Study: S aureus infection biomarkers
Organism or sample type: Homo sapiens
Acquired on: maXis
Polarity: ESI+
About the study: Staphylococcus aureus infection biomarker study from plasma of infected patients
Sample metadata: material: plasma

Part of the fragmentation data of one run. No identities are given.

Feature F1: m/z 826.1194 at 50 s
dominant, > 50 %: 622.030. major, 20–50 %: 188.071. minor, 5–20 %: 623.032,205.097,189.074. trace, ≤ 5 %: 540.007,146.061.

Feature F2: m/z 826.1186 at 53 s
dominant, > 50 %: 622.028. major, 20–50 %: 188.070. minor, 5–20 %: 623.034,205.097. trace, ≤ 5 %: 189.074,146.060,624.028.

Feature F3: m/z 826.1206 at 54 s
dominant, > 50 %: 622.029. major, 20–50 %: 188.071. minor, 5–20 %: 623.033,205.097,189.073. trace, ≤ 5 %: 146.059,540.007.

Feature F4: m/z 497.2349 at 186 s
dominant, > 50 %: 495.241. major, 20–50 %: 437.236. minor, 5–20 %: 497.239. trace, ≤ 5 %: 262.963,438.247,310.916.

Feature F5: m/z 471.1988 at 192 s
dominant, > 50 %: 471.197. minor, 5–20 %: 435.219,468.234,469.216,84.022,110.070. trace, ≤ 5 %: 268.087.

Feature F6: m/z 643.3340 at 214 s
dominant, > 50 %: 643.333. trace, ≤ 5 %: 602.021,136.076,147.045,149.042,357.034.

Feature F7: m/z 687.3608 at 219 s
dominant, > 50 %: 687.364. minor, 5–20 %: 622.022,540.016.

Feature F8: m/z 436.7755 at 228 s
dominant, > 50 %: 435.256. minor, 5–20 %: 133.086,177.113,221.145,279.033. trace, ≤ 5 %: 102.063,272.985,99.044,184.111.

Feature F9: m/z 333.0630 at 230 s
dominant, > 50 %: 241.096. major, 20–50 %: 226.074,213.101,283.106,255.114,212.094. minor, 5–20 %: 242.097,227.120,225.062,240.090,198.079,229.098,333.063,199.083,197.072,214.099,210.098,284.116,227.089,228.123,230.108,146.061.

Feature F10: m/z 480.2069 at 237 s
dominant, > 50 %: 209.118,135.080. minor, 5–20 %: 173.095,207.084,210.120,480.206,107.050,223.080,251.126,283.097,193.088,345.110,177.090,205.071,209.073,133.067,174.098,147.083,136.086. trace, ≤ 5 %: 175.060,191.107,159.084.

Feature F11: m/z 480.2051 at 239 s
dominant, > 50 %: 209.117,135.082. minor, 5–20 %: 210.119,251.132,173.094,223.085,120.012,147.079,207.084,283.101,373.146,267.105,399.165. trace, ≤ 5 %: 205.075,177.100,112.993,175.051.

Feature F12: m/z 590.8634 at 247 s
dominant, > 50 %: 343.165. major, 20–50 %: 344.170. minor, 5–20 %: 468.251,466.219,131.109,467.187,469.254,133.086.

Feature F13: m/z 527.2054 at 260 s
dominant, > 50 %: 127.035,308.137,342.167. major, 20–50 %: 342.668,392.206,351.172. minor, 5–20 %: 406.221,338.161,460.269,344.144,370.163,402.190,351.673,141.016,405.213,203.090,309.141,113.023,179.066,343.166,393.207,209.076.

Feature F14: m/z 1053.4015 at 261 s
dominant, > 50 %: 701.333. major, 20–50 %: 702.339. minor, 5–20 %: 877.362,703.337,878.384,683.318,1053.400. trace, ≤ 5 %: 201.083,879.368,875.439,684.320.

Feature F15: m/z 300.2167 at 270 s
dominant, > 50 %: 128.069,142.087. major, 20–50 %: 100.076,188.089. minor, 5–20 %: 254.213,300.215,129.072,145.074. trace, ≤ 5 %: 255.216,82.066,190.963,210.985,190.072,158.071,207.966.

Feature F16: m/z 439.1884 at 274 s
dominant, > 50 %: 127.035. major, 20–50 %: 392.207. minor, 5–20 %: 344.145,203.093,308.136,338.162,406.221,148.076,370.161,190.122,342.169,402.192,174.091,179.067,393.210,153.051,141.015,345.150,199.099,350.157,271.154,128.040.

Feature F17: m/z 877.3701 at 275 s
dominant, > 50 %: 701.337. major, 20–50 %: 702.341. minor, 5–20 %: 683.329,703.340,684.333. trace, ≤ 5 %: 701.224,632.296,702.264,643.988,633.295,614.288,120.076.

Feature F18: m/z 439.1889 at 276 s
dominant, > 50 %: 127.036. major, 20–50 %: 392.210,148.076,344.148. minor, 5–20 %: 141.017,186.094,205.099,342.164,174.091,203.091,135.070,189.075,406.219,179.065,338.165,370.166,113.027,153.053,188.075,195.059,209.077,190.122.

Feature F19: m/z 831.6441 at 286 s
dominant, > 50 %: 343.209. major, 20–50 %: 187.144,215.139. minor, 5–20 %: 328.221,272.171,217.134,245.130,247.146,277.120,344.215,120.080,185.165,376.184,216.146,213.163,219.151,254.163,266.160,358.211,159.093,101.073,207.111.

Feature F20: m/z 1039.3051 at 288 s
dominant, > 50 %: 343.209. major, 20–50 %: 328.226,215.140. minor, 5–20 %: 344.215,187.147,257.130,376.183,216.138,343.158,272.171,267.151,120.079,215.043,245.116,399.301,217.132,604.356,427.292,703.420,268.147,345.206,86.097.

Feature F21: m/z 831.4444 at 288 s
dominant, > 50 %: 343.208. major, 20–50 %: 215.140,187.144. minor, 5–20 %: 344.210,277.118,272.171,217.131,245.129,328.226,120.081,213.163,219.149,247.146,427.293,261.160,254.161,360.229. trace, ≤ 5 %: 101.074,185.166,358.213,207.112,233.167.

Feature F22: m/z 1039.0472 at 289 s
dominant, > 50 %: 343.210. major, 20–50 %: 215.139,344.209,187.143. minor, 5–20 %: 328.222,427.284,489.282,267.153,272.171,359.167,228.134,295.146,399.286,129.104,219.149,277.107,376.205,460.224,120.080,146.096,216.135,215.113.

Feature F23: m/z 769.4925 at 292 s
dominant, > 50 %: 207.112. major, 20–50 %: 159.091,120.081,235.106. minor, 5–20 %: 136.072,129.103,130.065,208.116,244.093,110.068,201.087,233.167,230.133,236.108,258.110,141.067,252.112,187.074,227.100,209.109,170.056,132.081.

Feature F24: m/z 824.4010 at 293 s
dominant, > 50 %: 207.114,120.080. major, 20–50 %: 235.107,159.092,129.101. minor, 5–20 %: 110.072,244.090,162.093,240.136,86.095,208.116,136.072,310.179,130.061,233.168,672.318,227.098,155.079,258.125,199.105,315.141,216.096.

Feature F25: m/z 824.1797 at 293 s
dominant, > 50 %: 207.112,120.080. major, 20–50 %: 235.109,159.092,129.099. minor, 5–20 %: 136.073,244.094,162.087,233.164,208.116,227.100,130.063,182.079,364.157,173.131,226.079,355.197,133.058,187.069,365.158,382.174,212.104.

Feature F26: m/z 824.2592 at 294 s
dominant, > 50 %: 207.112,120.080. major, 20–50 %: 235.107,129.102. minor, 5–20 %: 159.092,110.072,187.070,310.176,136.073,240.134,315.130,208.115,162.092,199.107,355.198,244.092,267.147,141.066,382.176,165.056,207.081,227.070.

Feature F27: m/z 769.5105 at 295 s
dominant, > 50 %: 207.112,120.080,159.090. major, 20–50 %: 129.102,235.106,130.064. minor, 5–20 %: 110.071,208.116,136.076,233.168,173.090,162.093,236.108,133.057,84.080,199.110,186.082,240.134,310.175,244.098,160.095,144.081.

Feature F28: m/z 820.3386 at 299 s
dominant, > 50 %: 207.114,120.081. major, 20–50 %: 129.103,136.078,310.175,159.090,130.065. minor, 5–20 %: 235.107,208.114,173.093,267.148,244.094,144.079,110.072,162.091,355.198,233.167,226.086,133.061,199.112,315.130,227.099.

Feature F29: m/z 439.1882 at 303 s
dominant, > 50 %: 127.036,308.136. major, 20–50 %: 342.167,392.208. minor, 5–20 %: 338.161,344.146,342.668,203.093,141.016,406.223,402.191,370.161,189.094,176.087,274.121,179.067,350.160,148.076,195.094,393.211,128.040,215.093.

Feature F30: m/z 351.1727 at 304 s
dominant, > 50 %: 127.036. major, 20–50 %: 203.094. minor, 5–20 %: 338.159,141.015,148.076,344.145,189.077,174.093,161.074,162.090,188.065,215.091,136.077,190.122,187.060,135.067,132.079,118.068,205.105,144.082,128.038. trace, ≤ 5 %: 188.110.

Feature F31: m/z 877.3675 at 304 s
dominant, > 50 %: 701.336. major, 20–50 %: 702.339. minor, 5–20 %: 683.326,703.340,877.369,684.326. trace, ≤ 5 %: 614.293.

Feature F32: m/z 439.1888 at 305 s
dominant, > 50 %: 127.035. major, 20–50 %: 308.136,392.207. minor, 5–20 %: 338.160,344.146,203.093,342.168,141.016,406.223,402.193,148.076,393.211,215.093,128.039,174.092,153.051,350.160,342.670,370.160,190.123,195.094,189.092.

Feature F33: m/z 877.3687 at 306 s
dominant, > 50 %: 701.338. major, 20–50 %: 702.338. minor, 5–20 %: 683.324,703.344,877.378,684.340. trace, ≤ 5 %: 614.290,120.078,207.113,685.327,129.104,701.203.

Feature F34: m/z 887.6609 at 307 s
dominant, > 50 %: 207.114,120.080. major, 20–50 %: 235.108. minor, 5–20 %: 208.113,159.093,129.102,110.072,136.076,187.073,310.171,355.195,102.056,233.165,227.104,298.128,364.164,217.102,121.084,84.083,183.076,173.125,315.137.

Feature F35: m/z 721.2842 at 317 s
dominant, > 50 %: 207.113,120.082. major, 20–50 %: 159.090,235.106,110.074. minor, 5–20 %: 136.076,129.105,201.088,130.063,162.093,208.116,227.069,217.098,244.094,340.205,355.208,237.116,252.098,155.080,169.075,258.115,383.161.

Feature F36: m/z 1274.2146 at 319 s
dominant, > 50 %: 358.170,230.113. major, 20–50 %: 462.224,226.123,575.296,136.073,354.180,359.175,729.287,119.082. minor, 5–20 %: 129.103,231.113,373.139,244.089,159.092,874.495,198.123,875.498,341.146,761.411,171.076,484.155.

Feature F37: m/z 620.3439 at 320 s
dominant, > 50 %: 540.007. major, 20–50 %: 477.991,558.018,393.971. minor, 5–20 %: 455.987,475.996,415.972,413.977,331.953,351.960,541.009,289.946,457.983,478.984. trace, ≤ 5 %: 353.952,416.964,373.965,125.992,291.942,559.024,395.964,391.978.

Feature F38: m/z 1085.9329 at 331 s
dominant, > 50 %: 288.155,136.076,120.079. major, 20–50 %: 440.214. minor, 5–20 %: 416.209,129.103,216.095,248.126,186.125,201.124,169.095,270.144,207.109,121.082,170.100,283.148,422.207,289.160,229.110,105.064,271.141,413.180.

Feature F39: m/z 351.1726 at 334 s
dominant, > 50 %: 127.036. major, 20–50 %: 203.093. minor, 5–20 %: 338.159,148.076,215.093,141.015,174.092,190.124,344.146,205.108,136.075,128.040,189.077,135.068,187.061,119.074,146.061. trace, ≤ 5 %: 162.091,164.044,161.075,188.070,153.052.

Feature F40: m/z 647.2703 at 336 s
dominant, > 50 %: 299.139. major, 20–50 %: 300.142. minor, 5–20 %: 301.120,286.124,647.279,441.167,645.258,313.152,329.144,240.137,383.175,120.080,115.043,283.107,326.137,132.081,613.222,205.102,231.112,190.093,233.098,607.292.

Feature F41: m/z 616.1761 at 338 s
dominant, > 50 %: 616.178,557.160. minor, 5–20 %: 558.170,614.180,559.172,498.155. trace, ≤ 5 %: 91.052,559.123,337.198,555.181,288.927,159.080,120.077,141.070,274.983.

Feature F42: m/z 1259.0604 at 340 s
dominant, > 50 %: 416.214. major, 20–50 %: 248.123,417.218. minor, 5–20 %: 440.211,270.148,398.199,147.076,399.201,544.270,136.079,230.113,169.096,702.341,418.220,129.101,422.202,120.078,201.120,398.167,243.147,288.155. trace, ≤ 5 %: 511.257.

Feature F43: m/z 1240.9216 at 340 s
dominant, > 50 %: 288.154. major, 20–50 %: 416.217,141.103,440.218,136.076,270.143,120.081,129.103. minor, 5–20 %: 398.203,248.128,417.217,173.095,169.101,288.115,247.145,230.114,147.077,204.086,376.179,170.098,383.190,184.071.

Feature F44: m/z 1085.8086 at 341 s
dominant, > 50 %: 288.155,120.081,136.077,169.098. major, 20–50 %: 440.214,416.214,270.145,230.116,201.124,129.099,121.083. minor, 5–20 %: 173.129,574.283,216.094,141.100,441.212,417.208,365.184,223.107,398.174,219.149,398.206.

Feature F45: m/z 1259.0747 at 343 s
dominant, > 50 %: 416.214. major, 20–50 %: 248.125,417.219. minor, 5–20 %: 440.216,120.081,136.077,270.146,147.077,398.210,129.103,288.156,230.115,544.283,556.272,526.270,437.194,258.113,439.197,381.182,400.216,319.161,169.098.

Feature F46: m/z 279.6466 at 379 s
dominant, > 50 %: 184.074. major, 20–50 %: 190.964,216.980,162.948,228.977,172.952,180.960,124.999,104.108,210.968. minor, 5–20 %: 154.943,198.970,112.991,136.931,192.958,185.074,131.002,86.099,166.062,169.022,244.025,229.980.

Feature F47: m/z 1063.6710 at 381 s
dominant, > 50 %: 520.340,544.340. major, 20–50 %: 184.074,545.343,521.343,1063.671. minor, 5–20 %: 104.107,542.323,502.330. trace, ≤ 5 %: 546.346,526.330,522.346,185.077.

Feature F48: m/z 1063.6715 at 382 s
dominant, > 50 %: 520.340,544.340,184.074. major, 20–50 %: 545.343,104.107,521.343. minor, 5–20 %: 542.322,1063.671,483.249,543.325,502.330,546.346,526.330,522.346. trace, ≤ 5 %: 185.077.

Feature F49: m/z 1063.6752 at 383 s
dominant, > 50 %: 520.342,544.344,184.074,104.108,542.322. major, 20–50 %: 483.252,521.342,545.342,543.325. minor, 5–20 %: 484.251,1063.690,502.337,546.356,526.326,1061.649. trace, ≤ 5 %: 534.347,503.334,522.348,544.224,544.265,120.077,271.178.

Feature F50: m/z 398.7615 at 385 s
dominant, > 50 %: 337.208. major, 20–50 %: 184.073,319.193,338.210,339.221. minor, 5–20 %: 331.214,163.016,125.000,313.208,340.225,320.195,258.047,181.026,216.979,321.205,86.095,314.209,240.105,133.970,167.067,360.215,219.072.

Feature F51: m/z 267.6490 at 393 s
dominant, > 50 %: 184.075,104.109,190.964,216.979,172.955. major, 20–50 %: 136.931,198.970,125.000,162.948,228.979,154.943,112.992. minor, 5–20 %: 180.956,192.960,149.011,131.005,98.977,135.928,118.923,210.969,163.015,185.078.

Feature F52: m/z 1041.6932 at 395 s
dominant, > 50 %: 496.342,546.358. major, 20–50 %: 184.074,547.362,497.346,1041.692. minor, 5–20 %: 104.108,528.346,548.365. trace, ≤ 5 %: 478.333,498.349,185.078.

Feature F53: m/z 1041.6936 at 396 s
dominant, > 50 %: 496.342,546.360,184.074. major, 20–50 %: 547.364,497.347,104.108. minor, 5–20 %: 518.325,1041.683,544.341,459.252,528.348,478.331,548.366. trace, ≤ 5 %: 522.352,545.340,519.330,498.343,185.078,568.344,485.270,560.378,258.113.

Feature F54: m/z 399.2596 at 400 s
dominant, > 50 %: 337.208. major, 20–50 %: 319.196,163.017. minor, 5–20 %: 184.074,339.224,125.000,98.985,283.263,313.205,338.213,331.219,216.981,262.252,320.195,321.210,341.190,355.217,295.196,322.212,181.022. trace, ≤ 5 %: 340.222,119.086.

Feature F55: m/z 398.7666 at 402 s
dominant, > 50 %: 337.207. major, 20–50 %: 339.223,319.193,184.075. minor, 5–20 %: 338.211,125.001,331.217,313.208,163.013,320.199,216.983,340.225,119.089,110.977,181.032,86.098,355.214,337.158,283.260,98.984. trace, ≤ 5 %: 169.049,239.236.

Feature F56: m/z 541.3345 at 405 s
dominant, > 50 %: 485.265,104.108. major, 20–50 %: 339.291,184.073. minor, 5–20 %: 146.983,504.348,475.220,486.271,339.224,216.981. trace, ≤ 5 %: 240.101,105.113,504.279,163.017,441.242,334.959,86.097,505.348,258.039,321.215,176.994,121.104.

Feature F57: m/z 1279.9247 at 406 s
dominant, > 50 %: 184.075. major, 20–50 %: 522.358. minor, 5–20 %: 758.576,759.578,760.585,523.361,185.078,1279.930,104.107. trace, ≤ 5 %: 544.337,504.351,761.590.

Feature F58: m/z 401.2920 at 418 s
dominant, > 50 %: 337.206,339.219. major, 20–50 %: 184.074,331.214,163.017,338.208,319.199. minor, 5–20 %: 86.097,181.029,125.000,357.238,321.214,320.203,313.207,216.986,355.221,340.224,127.038,185.079,240.103,210.973,175.027.

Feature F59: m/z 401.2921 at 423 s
dominant, > 50 %: 337.207,339.223. major, 20–50 %: 163.017,338.211,184.074,319.196. minor, 5–20 %: 331.210,125.001,340.222,321.215,198.974,313.210,357.232,216.981,355.223,320.199,86.097,181.027,148.962,283.263,137.031,137.000.

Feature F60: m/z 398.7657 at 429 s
dominant, > 50 %: 337.206. major, 20–50 %: 319.196,184.075,339.224,163.017. minor, 5–20 %: 331.213,338.212,313.213,216.982,340.225,125.004,86.098,320.196,355.218,295.194. trace, ≤ 5 %: 357.234,181.030,166.060,190.963,321.206,314.209,258.044.

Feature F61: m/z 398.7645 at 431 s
dominant, > 50 %: 337.208. major, 20–50 %: 339.222,163.017,319.197,184.075. minor, 5–20 %: 338.211,331.216,313.204,125.000,320.197,357.233,340.228,216.976,355.215,86.098. trace, ≤ 5 %: 180.952,181.025,337.157,321.206,104.110,332.218,314.205.

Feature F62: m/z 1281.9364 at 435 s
dominant, > 50 %: 184.075. major, 20–50 %: 524.373,758.574. minor, 5–20 %: 759.576,760.586,525.377,1281.940,185.078,104.108. trace, ≤ 5 %: 761.589,506.364.

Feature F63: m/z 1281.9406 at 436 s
dominant, > 50 %: 184.075. major, 20–50 %: 524.374,758.572. minor, 5–20 %: 525.379,759.580,760.590,1281.935,185.078,104.108. trace, ≤ 5 %: 761.587,506.362.
